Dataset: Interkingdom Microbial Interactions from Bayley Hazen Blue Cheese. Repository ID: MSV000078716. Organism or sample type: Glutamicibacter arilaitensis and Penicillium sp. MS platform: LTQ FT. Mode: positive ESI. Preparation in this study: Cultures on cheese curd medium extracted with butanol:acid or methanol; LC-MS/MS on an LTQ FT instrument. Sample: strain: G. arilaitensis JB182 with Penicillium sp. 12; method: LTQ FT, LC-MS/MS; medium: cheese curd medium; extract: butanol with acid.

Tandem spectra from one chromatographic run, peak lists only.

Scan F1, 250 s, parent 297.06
No.            Product m/z    Rel. Int.
1              123.146        13
2              133.029        18
3              207.115        16
4              209.030        71
5              211.055        11
6              224.967        10
7              227.067        42
8              265.309        13
9              279.224        56
10             281.077        100

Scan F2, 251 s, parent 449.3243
No.            Product m/z    Rel. Int.
1              305.241        20
2              310.328        22
3              347.256        21
4              349.190        45
5              361.312        37
6              393.189        76
7              417.247        21
8              430.420        55
9              431.220        36
10             433.215        100

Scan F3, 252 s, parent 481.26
No.            Product m/z    Rel. Int.
1              322.757        51
2              349.133        42
3              375.246        29
4              381.350        36
5              406.998        30
6              418.078        31
7              437.164        77
8              449.292        100
9              462.421        45
10             463.385        47

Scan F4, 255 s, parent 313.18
No.            Product m/z    Rel. Int.
1              158.993        58
2              184.978        100
3              199.034        61
4              213.047        68
5              227.076        40
6              257.252        54
7              267.205        40
8              271.165        68
9              285.092        68
10             295.182        98

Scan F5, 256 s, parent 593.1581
No.            Product m/z    Rel. Int.
1              311.376        62
2              337.231        46
3              355.073        96
4              365.075        57
5              419.490        49
6              507.178        58
7              508.077        47
8              548.032        77
9              561.364        54
10             575.228        100

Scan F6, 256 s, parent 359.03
No.            Product m/z    Rel. Int.
1              268.061        28
2              269.015        72
3              269.978        100
4              271.043        35
5              285.832        9
6              286.939        21
7              287.885        31
8              289.066        14
9              295.297        12
10             327.102        52

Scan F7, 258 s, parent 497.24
No.            Product m/z    Rel. Int.
1              226.980        13
2              268.237        16
3              303.139        10
4              421.354        10
5              451.425        18
6              453.426        9
7              460.716        12
8              465.440        100
9              479.425        36
10             487.999        13

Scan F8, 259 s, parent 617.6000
No.            Product m/z    Rel. Int.
1              425.114        84
2              426.197        29
3              459.397        44
4              475.470        58
5              499.179        100
6              500.133        49
7              554.024        31
8              555.130        42
9              585.555        26
10             599.172        30

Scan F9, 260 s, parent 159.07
No.            Product m/z    Rel. Int.
1              60.950         5
2              98.903         100
3              102.912        12
4              117.012        55
5              130.991        12

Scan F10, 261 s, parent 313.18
No.            Product m/z    Rel. Int.
1              158.979        53
2              184.994        62
3              199.014        69
4              213.062        48
5              227.096        27
6              257.116        40
7              267.229        22
8              271.158        68
9              285.258        43
10             295.159        100

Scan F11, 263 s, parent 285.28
No.            Product m/z    Rel. Int.
1              89.015         7
2              103.103        13
3              117.066        7
4              135.104        7
5              187.141        10
6              201.193        10
7              215.208        11
8              229.240        12
9              267.197        8
10             268.983        100

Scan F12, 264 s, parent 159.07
No.            Product m/z    Rel. Int.
1              56.942         20
2              60.904         5
3              98.872         100
4              102.882        11
5              116.909        45
6              131.057        9

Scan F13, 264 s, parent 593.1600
No.            Product m/z    Rel. Int.
1              454.951        44
2              503.536        31
3              507.234        39
4              530.028        56
5              541.182        33
6              548.346        44
7              560.800        33
8              561.483        100
9              574.067        40
10             575.241        84

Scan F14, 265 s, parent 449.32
No.            Product m/z    Rel. Int.
1              330.929        27
2              349.221        20
3              351.151        29
4              361.144        76
5              393.201        79
6              405.404        39
7              417.457        21
8              430.505        24
9              431.272        71
10             433.093        100

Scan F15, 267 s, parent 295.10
No.            Product m/z    Rel. Int.
1              193.155        5
2              207.008        100
3              209.094        12
4              221.130        3
5              224.893        53
6              277.293        6

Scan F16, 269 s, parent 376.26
No.            Product m/z    Rel. Int.
1              209.140        27
2              275.135        10
3              293.259        78
4              302.270        100
5              358.307        35

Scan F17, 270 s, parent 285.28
No.            Product m/z    Rel. Int.
1              102.998        11
2              159.105        5
3              173.190        7
4              187.195        9
5              191.192        5
6              201.223        11
7              215.202        8
8              229.134        9
9              267.217        10
10             269.067        100

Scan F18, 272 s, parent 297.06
No.            Product m/z    Rel. Int.
1              133.085        15
2              207.032        15
3              208.046        17
4              209.007        81
5              224.226        11
6              227.041        38
7              251.173        14
8              265.177        16
9              279.136        38
10             281.106        100

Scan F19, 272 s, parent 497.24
No.            Product m/z    Rel. Int.
1              215.054        14
2              321.393        13
3              336.175        15
4              351.161        13
5              353.416        13
6              451.346        12
7              453.299        23
8              465.490        100
9              479.432        27
10             488.032        12

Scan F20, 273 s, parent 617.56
No.            Product m/z    Rel. Int.
1              425.042        100
2              426.183        35
3              459.325        42
4              475.269        59
5              499.184        84
6              500.132        33
7              529.529        31
8              531.761        40
9              555.153        44
10             599.077        40

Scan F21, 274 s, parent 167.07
No.            Product m/z    Rel. Int.
1              94.909         100
2              122.978        47
3              139.036        4
4              148.982        32

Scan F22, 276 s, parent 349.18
No.            Product m/z    Rel. Int.
1              155.149        14
2              259.992        17
3              261.109        21
4              273.236        17
5              293.224        21
6              303.204        18
7              305.159        100
8              317.148        42
9              331.021        61
10             340.237        19

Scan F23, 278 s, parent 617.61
No.            Product m/z    Rel. Int.
1              425.170        63
2              475.377        80
3              499.121        89
4              532.134        78
5              533.128        50
6              555.230        100
7              556.219        49
8              571.367        82
9              588.452        46
10             599.200        70

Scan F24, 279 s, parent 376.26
No.            Product m/z    Rel. Int.
1              209.064        28
2              210.007        5
3              219.178        5
4              275.155        7
5              292.123        13
6              293.186        97
7              302.184        100
8              358.201        36
9              360.051        3

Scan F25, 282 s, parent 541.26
No.            Product m/z    Rel. Int.
1              215.138        25
2              321.203        28
3              456.170        49
4              463.415        19
5              478.679        22
6              495.417        55
7              503.251        19
8              508.429        59
9              509.307        100
10             523.248        67

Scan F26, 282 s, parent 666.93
No.            Product m/z    Rel. Int.
1              580.794        26
2              581.769        51
3              601.015        34
4              603.871        96
5              604.887        27
6              614.515        36
7              635.404        100
8              648.438        28
9              649.279        63
10             650.505        25

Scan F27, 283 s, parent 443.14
No.            Product m/z    Rel. Int.
1              221.054        100
2              238.781        26
3              281.185        50
4              295.316        26
5              298.777        19
6              354.977        13
7              380.040        14
8              397.320        40
9              411.202        16
10             425.233        25

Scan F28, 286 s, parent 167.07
No.            Product m/z    Rel. Int.
1              94.892         100
2              122.980        49
3              138.978        4
4              148.989        33

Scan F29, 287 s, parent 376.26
No.            Product m/z    Rel. Int.
1              209.114        24
2              210.077        4
3              275.240        6
4              292.197        11
5              293.216        92
6              302.167        100
7              358.237        36
8              360.109        6

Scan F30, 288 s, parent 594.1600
No.            Product m/z    Rel. Int.
1              311.255        100
2              337.279        48
3              354.989        40
4              365.164        46
5              508.114        32
6              508.756        37
7              531.155        79
8              562.132        60
9              575.388        44
10             577.360        78

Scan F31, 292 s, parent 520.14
No.            Product m/z    Rel. Int.
1              281.241        100
2              282.049        90
3              384.921        30
4              434.875        89
5              435.889        72
6              456.942        72
7              487.160        52
8              502.294        39
9              503.399        90
10             504.084        42

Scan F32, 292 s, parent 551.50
No.            Product m/z    Rel. Int.
1              239.173        9
2              295.261        100
3              312.194        5
4              312.897        22
5              323.370        18
6              341.069        4
7              465.959        9
8              488.146        6
9              519.376        9
10             533.451        6

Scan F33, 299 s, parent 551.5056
No.            Product m/z    Rel. Int.
1              295.195        100
2              312.219        5
3              312.988        24
4              323.286        13
5              330.775        3
6              507.230        4
7              519.238        9
8              520.178        3
9              533.291        5

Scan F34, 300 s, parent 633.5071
No.            Product m/z    Rel. Int.
1              536.129        12
2              547.765        39
3              548.975        44
4              569.406        15
5              570.018        81
6              570.993        100
7              586.969        15
8              587.782        17
9              588.756        25
10             614.982        18

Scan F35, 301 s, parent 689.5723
No.            Product m/z    Rel. Int.
1              526.082        29
2              573.481        52
3              591.175        32
4              601.631        42
5              604.286        100
6              626.073        66
7              627.052        50
8              643.020        24
9              644.644        26
10             671.465        38

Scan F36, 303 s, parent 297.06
No.            Product m/z    Rel. Int.
1              133.023        15
2              207.078        32
3              208.065        16
4              209.119        90
5              224.215        17
6              226.881        54
7              251.159        15
8              265.241        24
9              279.015        60
10             281.045        100

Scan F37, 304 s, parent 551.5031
No.            Product m/z    Rel. Int.
1              199.168        17
2              221.092        16
3              239.100        8
4              295.227        100
5              313.075        26
6              370.194        8
7              464.551        8
8              519.332        60
9              520.371        10
10             533.777        21

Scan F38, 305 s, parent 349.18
No.            Product m/z    Rel. Int.
1              133.053        35
2              154.976        23
3              172.984        27
4              233.075        31
5              261.169        20
6              303.163        34
7              305.237        100
8              307.079        15
9              317.246        25
10             331.241        41

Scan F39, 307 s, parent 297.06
No.            Product m/z    Rel. Int.
1              133.114        20
2              206.986        30
3              207.996        16
4              209.007        83
5              224.997        15
6              226.046        15
7              227.026        47
8              265.148        16
9              279.134        45
10             281.160        100

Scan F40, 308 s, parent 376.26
No.            Product m/z    Rel. Int.
1              209.158        25
2              210.107        3
3              218.932        3
4              275.199        7
5              293.197        100
6              302.133        99
7              331.290        3
8              358.207        39
9              360.161        4

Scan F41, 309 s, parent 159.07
No.            Product m/z    Rel. Int.
1              60.960         5
2              98.929         100
3              102.873        14
4              116.910        50
5              130.970        13

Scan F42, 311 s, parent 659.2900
No.            Product m/z    Rel. Int.
1              375.169        39
2              391.202        43
3              459.525        36
4              516.899        41
5              578.183        34
6              596.093        31
7              626.431        53
8              628.025        37
9              641.371        100
10             642.311        44

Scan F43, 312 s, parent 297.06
No.            Product m/z    Rel. Int.
1              133.001        17
2              207.050        45
3              208.094        19
4              209.084        98
5              225.055        21
6              226.062        16
7              226.991        40
8              265.244        15
9              279.088        70
10             281.057        100

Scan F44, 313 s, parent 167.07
No.            Product m/z    Rel. Int.
1              94.992         100
2              122.949        48
3              139.091        3
4              149.063        31

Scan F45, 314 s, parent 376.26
No.            Product m/z    Rel. Int.
1              209.066        24
2              210.157        4
3              275.182        7
4              292.210        14
5              293.186        86
6              302.161        100
7              358.291        32

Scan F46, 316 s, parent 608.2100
No.            Product m/z    Rel. Int.
1              295.185        50
2              323.392        72
3              324.340        22
4              325.221        30
5              351.229        36
6              369.054        34
7              419.334        33
8              437.353        22
9              575.466        41
10             591.267        100

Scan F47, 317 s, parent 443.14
No.            Product m/z    Rel. Int.
1              221.127        100
2              248.912        14
3              281.023        54
4              323.343        13
5              355.003        24
6              357.190        19
7              397.272        34
8              411.246        13
9              415.147        18
10             425.206        14

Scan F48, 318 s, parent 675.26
No.            Product m/z    Rel. Int.
1              419.181        59
2              481.243        37
3              507.472        39
4              591.206        31
5              612.100        35
6              613.377        52
7              639.501        34
8              652.117        48
9              656.419        75
10             657.320        100

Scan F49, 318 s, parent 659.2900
No.            Product m/z    Rel. Int.
1              391.086        52
2              459.246        31
3              464.193        37
4              528.613        30
5              609.577        29
6              614.892        59
7              627.171        40
8              631.573        31
9              641.415        100
10             642.461        40

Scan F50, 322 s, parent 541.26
No.            Product m/z    Rel. Int.
1              319.329        30
2              349.184        41
3              453.375        28
4              463.400        57
5              464.319        26
6              503.448        31
7              508.311        100
8              509.363        57
9              522.444        37
10             523.275        62

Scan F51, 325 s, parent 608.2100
No.            Product m/z    Rel. Int.
1              295.341        20
2              351.052        30
3              418.802        13
4              503.353        16
5              522.558        17
6              573.245        16
7              575.457        17
8              577.334        22
9              590.105        21
10             591.290        100

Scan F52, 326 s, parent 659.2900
No.            Product m/z    Rel. Int.
1              375.162        22
2              391.253        59
3              459.211        38
4              494.744        27
5              530.834        22
6              573.576        27
7              603.869        22
8              640.632        60
9              641.395        100
10             642.389        21

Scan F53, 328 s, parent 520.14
No.            Product m/z    Rel. Int.
1              281.034        16
2              282.101        26
3              299.122        6
4              446.264        6
5              456.517        6
6              479.502        10
7              487.311        11
8              502.389        12
9              503.303        100
10             504.206        11

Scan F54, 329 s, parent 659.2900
No.            Product m/z    Rel. Int.
1              459.205        31
2              465.410        29
3              560.300        40
4              595.800        50
5              614.376        36
6              631.624        38
7              637.319        36
8              640.716        100
9              641.523        57
10             642.474        38

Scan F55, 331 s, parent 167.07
No.            Product m/z    Rel. Int.
1              94.906         100
2              122.995        43
3              139.034        4
4              148.987        31

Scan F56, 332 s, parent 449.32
No.            Product m/z    Rel. Int.
1              256.825        28
2              331.365        28
3              337.194        39
4              369.134        39
5              393.174        96
6              403.188        44
7              417.200        41
8              430.421        100
9              431.372        71
10             432.918        88

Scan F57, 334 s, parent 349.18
No.            Product m/z    Rel. Int.
1              149.025        28
2              173.098        24
3              261.078        30
4              273.013        20
5              277.170        22
6              303.172        29
7              305.117        66
8              317.050        38
9              320.741        22
10             331.228        100

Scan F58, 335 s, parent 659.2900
No.            Product m/z    Rel. Int.
1              391.052        43
2              531.407        35
3              552.959        32
4              571.197        34
5              573.637        56
6              614.577        36
7              627.597        46
8              640.545        75
9              641.317        100
10             642.292        57

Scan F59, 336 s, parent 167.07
No.            Product m/z    Rel. Int.
1              94.995         100
2              122.976        48
3              138.985        3
4              148.952        30

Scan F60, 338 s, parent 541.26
No.            Product m/z    Rel. Int.
1              265.072        8
2              299.274        8
3              407.425        8
4              439.347        8
5              453.264        8
6              495.299        9
7              503.178        8
8              508.372        100
9              509.383        38
10             523.355        30
